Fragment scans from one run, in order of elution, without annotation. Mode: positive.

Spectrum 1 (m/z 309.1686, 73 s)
67.0635[44]
69.0346[48]
99.0470[46]
105.0683[46]
131.0861[49]
133.0654[1000]
133.0891[71]
143.0844[46]
144.0894[46]
145.1044[42]
151.0950[104]
159.1173[153]
169.1014[40]
187.1107[169]
201.0882[155]
202.9629[44]
226.1198[58]
226.1897[70]
231.0995[903]
249.1121[389]
291.2340[118]
292.2468[123]

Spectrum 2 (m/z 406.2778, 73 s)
100.1112[83]
129.0223[46]
149.0468[41]
167.0603[70]
185.0804[88]
207.0273[191]
223.0596[270]
259.1646[33]
263.1550[44]
281.0442[124]
283.2554[34]
285.9293[34]
297.0833[186]
323.1793[140]
346.0228[101]
353.2393[38]
355.0739[38]
361.2221[103]
371.0905[52]
389.1054[60]
389.2256[40]
406.2793[1000]

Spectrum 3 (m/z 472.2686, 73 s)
74.1068[31]
88.1133[36]
100.1130[30]
119.0845[318]
133.0631[48]
263.1251[48]
279.1248[44]
321.1688[35]
377.3341[51]
391.3625[117]
395.3583[63]
401.3266[45]
401.3505[69]
419.3569[59]
427.2127[101]
437.3628[47]
455.2424[1000]
455.3738[207]
472.2723[311]

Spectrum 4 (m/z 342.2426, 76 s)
83.0828[34]
88.1132[67]
95.0898[42]
100.1136[48]
133.0609[36]
153.0558[53]
174.1365[80]
175.1139[120]
240.9834[107]
269.1270[40]
279.2722[41]
283.1585[73]
283.1725[41]
289.2528[47]
307.2014[76]
307.2588[81]
324.2039[33]
324.2267[33]
325.1805[33]
325.2685[139]
325.2874[33]
342.2424[1000]

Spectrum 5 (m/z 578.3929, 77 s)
184.0721[122]
502.3286[63]
520.3388[1000]
578.3914[147]

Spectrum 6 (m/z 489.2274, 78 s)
59.0618[331]
100.1131[19]
119.0843[26]
120.0918[20]
133.0648[67]
134.0691[22]
135.0759[16]
142.0906[13]
232.1001[21]
233.1140[19]
249.1094[58]
250.1141[67]
281.1389[15]
309.1758[25]
310.1737[27]
336.3322[13]
416.2192[55]
426.2443[15]
431.1684[26]
472.2796[83]
472.3456[27]
489.2262[1000]

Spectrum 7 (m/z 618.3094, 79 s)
100.1103[6]
104.1070[28]
162.9476[6]
236.9758[7]
282.0423[5]
296.0559[6]
319.1919[48]
439.1837[7]
443.1911[18]
455.1869[30]
499.2099[30]
502.2601[72]
519.2281[21]
520.3437[6]
558.2838[132]
559.1608[19]
618.3069[1000]

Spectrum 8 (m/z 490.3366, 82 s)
88.0767[195]
88.1133[1000]

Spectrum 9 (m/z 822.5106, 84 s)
185.0808[44]
213.0755[43]
217.0341[42]
259.1543[71]
269.1384[34]
273.0970[87]
329.1600[331]
361.2230[107]
403.2333[1000]
420.2602[153]

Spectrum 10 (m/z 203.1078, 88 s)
82.9996[438]
101.0087[329]
101.9476[32]
102.0973[58]
115.0561[172]
118.0858[42]
119.0879[63]
128.0650[33]
129.0717[113]
141.0699[802]
142.0767[1000]
143.0264[61]
143.0551[391]
144.0537[39]
145.0983[46]
157.0991[957]
161.1037[86]
168.1021[50]

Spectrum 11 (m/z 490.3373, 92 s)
88.0766[280]
88.1131[1000]
100.1123[47]
445.1874[80]

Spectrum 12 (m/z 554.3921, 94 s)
184.0726[138]
478.3279[84]
496.3389[1000]
554.3925[126]

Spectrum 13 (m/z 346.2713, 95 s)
98.9838[363]
100.1124[40]
172.9846[42]
174.9910[169]
176.9891[70]
251.0005[141]
252.9964[265]
329.0042[864]
329.0880[98]
329.2298[46]
346.2762[1000]

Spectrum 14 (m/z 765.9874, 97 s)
459.2484[223]
518.3209[1000]
765.9859[235]

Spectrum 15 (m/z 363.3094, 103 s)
59.0625[62]
84.0871[54]
89.0610[174]
133.0871[169]
149.0247[44]
151.0989[57]
177.1109[38]
195.1223[469]
242.9882[94]
257.1198[33]
259.0312[42]
280.1716[60]
280.1974[35]
281.1775[69]
285.1598[38]
303.2129[75]
305.1723[36]
307.1794[36]
313.1550[37]
321.1543[31]
321.1996[46]
363.3072[1000]

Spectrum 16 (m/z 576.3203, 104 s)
100.1128[97]
165.0310[29]
183.0407[105]
229.0021[258]
379.1053[97]
435.1690[746]
477.2164[949]
518.3259[47]
559.2958[104]
576.3216[1000]

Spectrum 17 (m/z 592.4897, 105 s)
100.1131[94]
119.0832[80]
133.0643[77]
229.0001[80]
277.2159[203]
279.1203[104]
279.2325[601]
413.1958[183]
435.1750[70]
436.1715[254]
437.1765[380]
461.3718[74]
463.3708[70]
493.2375[230]
532.3320[224]
533.2689[122]
539.4460[103]
547.2673[215]
557.4541[1000]
575.4586[103]
575.4764[100]
592.4886[674]

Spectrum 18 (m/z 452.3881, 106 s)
81.0721[13]
85.0296[16]
100.1128[32]
133.0877[45]
157.1039[12]
167.0355[12]
177.1159[11]
239.1485[156]
279.2273[16]
353.2814[14]
353.3208[50]
373.3011[19]
375.3094[14]
389.3438[50]
389.3742[19]
399.3278[38]
407.2545[24]
407.3414[24]
417.3298[109]
435.1602[60]
435.3733[89]
452.3885[1000]

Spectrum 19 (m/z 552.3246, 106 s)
88.1136[965]
100.1095[119]
119.0870[179]
131.0829[182]
184.0756[211]
220.1212[266]
223.1632[212]
235.1466[1000]
237.1613[391]
313.1342[159]
331.1480[462]
389.3086[177]
453.2574[238]
465.2189[472]
492.1569[488]
492.1797[232]
492.2177[99]
492.2365[265]
499.4209[100]
509.2740[337]
535.2914[518]
535.4084[104]

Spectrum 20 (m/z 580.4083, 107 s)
184.0729[108]
504.3455[61]
522.3555[1000]
580.4097[157]

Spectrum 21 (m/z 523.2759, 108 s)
59.0634[46]
86.0969[41]
104.1074[217]
105.1113[48]
125.0003[56]
184.0733[1000]
185.0757[265]
340.2925[52]
446.2743[31]
505.3468[585]
521.6921[37]
523.2700[148]

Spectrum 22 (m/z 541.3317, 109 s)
104.1075[38]
163.1095[34]
219.1727[149]
281.2465[24]
317.2682[18]
339.2870[19]
393.1482[38]
442.2538[21]
457.2042[52]
469.3995[25]
470.3997[29]
481.1606[17]
496.3393[15]
501.2346[15]
504.3464[40]
505.4143[26]
505.4302[23]
506.4266[56]
511.7933[34]
523.3552[25]
523.4402[56]
541.3328[1000]

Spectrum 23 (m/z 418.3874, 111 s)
55.0596[28]
83.0869[36]
88.1111[37]
100.1135[550]
147.0787[18]
148.0688[48]
159.0805[41]
251.1542[24]
253.1298[40]
271.1213[49]
319.1953[116]
320.1960[36]
345.1942[42]
345.2139[172]
383.2955[88]
401.2091[30]
401.2925[20]
401.3318[110]
401.3617[30]
418.3865[1000]

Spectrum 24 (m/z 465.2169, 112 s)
131.0872[40]
147.0306[54]
165.0388[49]
195.0410[56]
197.0704[90]
213.0524[109]
220.1251[330]
222.1451[41]
223.1480[118]
235.1480[1000]
237.1637[222]
259.0156[204]
281.1125[140]
299.1143[77]
313.1334[130]
331.1440[616]
345.2049[54]
366.2070[46]
409.1210[88]
412.3300[48]
448.3594[58]
465.2233[394]

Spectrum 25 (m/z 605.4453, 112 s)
325.2106[1000]
605.4446[809]

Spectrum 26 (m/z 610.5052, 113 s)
184.0713[104]
277.2153[57]
279.2315[161]
389.3405[127]
403.3507[46]
435.3334[61]
435.3542[68]
447.2203[49]
493.3577[48]
510.3535[416]
511.3559[930]
521.4208[73]
523.3522[95]
539.4365[142]
547.4824[48]
548.3026[141]
550.3265[57]
557.4508[425]
575.4664[1000]
593.4753[597]
593.5126[73]
610.5085[586]

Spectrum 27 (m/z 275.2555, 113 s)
88.1152[300]
89.0614[139]
100.1097[74]
107.0707[407]
113.9515[715]
131.0793[169]
131.9599[56]
154.9760[1000]
174.0066[375]
174.1333[65]
215.0326[684]
222.1242[220]
232.9937[150]
234.1196[150]
256.9694[708]

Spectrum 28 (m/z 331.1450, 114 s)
91.0560[109]
98.9846[109]
119.0821[37]
149.0167[31]
149.0271[74]
150.0226[55]
176.9876[148]
205.0945[107]
206.0882[102]
220.1243[662]
223.1480[37]
235.1484[1000]
252.9962[73]
254.9902[36]
313.1331[63]
314.1477[203]
331.1440[180]

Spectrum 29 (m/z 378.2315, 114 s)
100.1122[184]
167.0311[39]
201.0446[124]
255.9944[32]
256.9689[117]
257.9715[40]
279.0933[940]
295.1297[34]
295.1800[47]
317.1770[36]
319.1946[1000]
320.2056[45]
337.1667[46]
361.2832[76]

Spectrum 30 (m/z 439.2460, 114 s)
207.1026[41]
319.1945[1000]
379.2198[155]
379.2517[39]
439.2482[311]

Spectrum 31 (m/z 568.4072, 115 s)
184.0734[118]
492.3450[76]
510.3557[1000]
568.4091[132]

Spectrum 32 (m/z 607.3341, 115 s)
59.0647[41]
100.1123[39]
184.0746[181]
474.2670[50]
487.2910[34]
487.3141[68]
503.2375[35]
520.3530[53]
547.1992[72]
548.3691[252]
549.3698[1000]

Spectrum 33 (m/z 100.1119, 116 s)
53.0426[37]
55.0576[1000]
83.0876[771]
100.1142[682]

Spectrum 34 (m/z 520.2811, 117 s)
100.1130[30]
171.1183[39]
184.0724[56]
313.1203[236]
447.1921[414]
503.2569[1000]
520.2859[210]

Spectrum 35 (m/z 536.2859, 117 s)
183.0413[105]
184.0743[116]
229.0011[222]
281.0489[99]
378.1012[55]
379.1028[75]
415.0276[52]
415.1846[63]
434.1587[309]
435.1339[80]
435.1642[1000]
439.1593[43]
476.2383[50]
478.2018[84]
480.2239[173]
483.3841[68]
491.2244[74]
491.2370[61]
501.3926[120]
519.3875[88]
519.4131[41]
536.2812[734]

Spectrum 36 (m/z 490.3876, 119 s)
100.1134[101]
147.0207[142]
148.0244[34]
175.0149[40]
321.0294[301]
322.0314[264]
377.0927[496]
378.0952[1000]
433.1539[173]
434.1585[755]
490.3881[199]

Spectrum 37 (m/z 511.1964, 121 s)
86.0981[34]
104.1079[207]
105.1109[49]
124.9995[51]
184.0735[1000]
185.0765[243]
328.2940[58]
434.2748[32]
455.1359[449]
492.3416[43]
493.3506[522]
511.1988[927]

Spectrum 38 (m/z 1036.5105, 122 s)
119.0861[39]
397.2013[60]
411.1788[33]
531.2739[1000]
548.2995[433]
1036.5112[339]

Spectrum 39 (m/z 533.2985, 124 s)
119.0848[1000]
120.0893[444]
121.0896[59]
133.0638[179]
134.0660[96]
235.1460[95]
237.1602[94]
245.1110[43]
261.1157[54]
263.1248[48]
264.1328[68]
297.1301[52]
307.1135[60]
308.1229[52]
309.1219[82]
327.2927[41]
398.2042[82]
399.2097[176]
412.1787[74]
413.1786[123]
474.2706[272]
488.2562[59]

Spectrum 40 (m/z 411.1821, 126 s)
105.0701[43]
133.0635[512]
135.0851[41]
243.1034[36]
262.1503[30]
296.1776[40]
306.1400[49]
308.1468[74]
310.1688[1000]
328.1864[42]
351.1947[199]
351.2293[90]
352.2009[35]
370.1807[54]
370.2338[108]
411.1790[854]

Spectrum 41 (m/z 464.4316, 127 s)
88.0756[47]
88.1130[523]
171.1379[1000]
198.0561[35]
223.1749[45]
292.2994[375]
303.1837[52]
310.3118[343]
344.1553[37]
345.2092[56]
383.3261[49]
390.2762[114]
401.3528[44]
404.2719[40]
429.3366[128]
446.2933[32]
446.3129[191]
447.0987[64]
447.3121[80]
447.3345[32]
447.3629[64]
464.4313[628]

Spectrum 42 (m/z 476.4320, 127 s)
100.1122[223]
195.1237[15]
295.1939[230]
296.1972[428]
314.2066[18]
355.2177[64]
355.2537[13]
356.2190[162]
356.2531[55]
377.3221[24]
416.2804[51]
459.2789[25]
476.4313[1000]

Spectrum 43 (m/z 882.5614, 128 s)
195.1214[325]
377.3243[690]
394.3530[1000]
531.2633[46]
532.2700[120]
533.2773[88]
548.2883[36]
549.3158[61]
550.3203[42]
554.2690[42]
822.4944[51]
822.5499[67]

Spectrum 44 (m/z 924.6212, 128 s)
195.1223[298]
377.3251[570]
394.3518[1000]
531.2829[52]
804.3846[32]
864.5838[41]
924.6235[132]

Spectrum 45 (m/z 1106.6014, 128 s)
531.2746[219]
575.3087[107]
576.3302[1000]
576.3795[35]
618.3553[60]
1106.5931[77]

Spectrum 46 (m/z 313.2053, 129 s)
91.0557[221]
149.0226[306]
205.0843[58]
295.1955[1000]

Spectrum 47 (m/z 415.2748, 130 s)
295.1950[1000]
355.2149[196]
355.2524[57]

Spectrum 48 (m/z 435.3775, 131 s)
59.0629[157]
80.9479[9]
127.0863[15]
165.0319[10]
183.0407[17]
229.0011[51]
279.2188[14]
310.1789[9]
323.0374[10]
334.1988[12]
352.1668[9]
352.2001[30]
371.3413[10]
375.2024[20]
377.1985[81]
379.1099[16]
394.1730[13]
399.2842[12]
399.3293[17]
417.3537[19]
418.2276[10]
435.3724[1000]

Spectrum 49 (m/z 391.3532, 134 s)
149.0233[1000]
167.0336[135]
279.1592[75]
391.3551[45]

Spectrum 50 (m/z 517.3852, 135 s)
223.0530[33]
237.1465[112]
239.1622[37]
241.0638[17]
271.2045[19]
279.1143[26]
297.1286[25]
301.2169[17]
303.2330[31]
349.0562[18]
349.1786[18]
350.1786[38]
353.1886[19]
353.2499[17]
369.1605[26]
369.1721[17]
397.1968[36]
405.1195[130]
457.1846[31]
461.1846[387]
500.3313[17]
517.3852[1000]

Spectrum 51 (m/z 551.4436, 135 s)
59.0644[67]
100.1120[30]
119.0854[247]
120.0885[107]
133.0650[42]
135.0770[39]
184.0728[70]
237.1635[77]
238.1664[77]
279.1220[42]
280.1270[35]
295.1926[303]
310.1345[59]
399.2072[41]
413.1938[40]
414.1949[87]
491.2275[46]
533.2993[31]
534.2896[1000]
551.4371[670]

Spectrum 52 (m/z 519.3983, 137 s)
100.1110[112]
104.1016[19]
237.1517[57]
239.1554[65]
239.1637[58]
239.1845[29]
313.2971[82]
377.0830[54]
434.1511[175]
447.3702[20]
457.1929[80]
459.2098[299]
459.2307[60]
460.2385[100]
460.2773[210]
460.3066[100]
463.1772[20]
484.3595[102]
501.3907[250]
501.4254[21]
502.2285[125]
519.4018[1000]

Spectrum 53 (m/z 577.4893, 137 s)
119.0858[228]
120.0895[89]
133.0638[41]
263.1280[69]
307.1179[38]
391.3534[35]
397.2015[60]
398.2087[124]
411.1848[41]
412.1858[67]
531.2712[118]
532.2752[1000]
559.4730[146]

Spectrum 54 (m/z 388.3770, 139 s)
55.0608[36]
71.0893[40]
83.0531[60]
83.0865[57]
100.1131[419]
101.0589[62]
111.0424[127]
129.0537[469]
133.0849[48]
147.0665[191]
173.1252[47]
177.1118[64]
241.1759[168]
259.1872[164]
265.2540[49]
327.2224[146]
328.2318[1000]
353.3466[56]
371.2247[222]
371.2766[35]
371.3187[994]
388.3744[386]

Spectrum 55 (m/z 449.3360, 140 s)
59.0628[1000]
279.1041[32]
329.1986[122]
329.2201[35]
350.3423[36]
366.2151[61]
403.3674[90]
413.3368[59]
431.3429[40]

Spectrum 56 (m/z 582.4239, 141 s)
184.0731[103]
506.3601[71]
524.3715[1000]
582.4244[131]

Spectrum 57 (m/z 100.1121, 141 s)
53.0403[35]
55.0575[1000]
83.0870[806]
100.1139[731]

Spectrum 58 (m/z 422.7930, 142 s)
104.1042[37]
112.9920[98]
118.9197[62]
162.9484[53]
184.0724[191]
192.9565[109]
208.0026[40]
240.0975[154]
280.7674[45]
282.1689[32]
296.0518[97]
321.2091[1000]
322.2115[102]
323.2235[365]
422.7885[996]

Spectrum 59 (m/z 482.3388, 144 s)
220.1232[47]
235.1488[110]
310.3140[68]
321.2123[65]
331.1464[108]
341.3060[1000]
421.2751[73]
464.3149[382]
465.2169[38]

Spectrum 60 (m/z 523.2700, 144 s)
59.0621[148]
184.0711[44]
235.1498[34]
403.2142[673]
459.2153[44]
459.2334[51]
463.2188[112]
463.3090[22]
463.3683[29]
487.4118[34]
505.4321[99]
506.2390[23]
507.3781[31]
523.2740[1000]

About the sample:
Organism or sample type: Homo sapiens
Material: plasma
Treatment: rest
Clinical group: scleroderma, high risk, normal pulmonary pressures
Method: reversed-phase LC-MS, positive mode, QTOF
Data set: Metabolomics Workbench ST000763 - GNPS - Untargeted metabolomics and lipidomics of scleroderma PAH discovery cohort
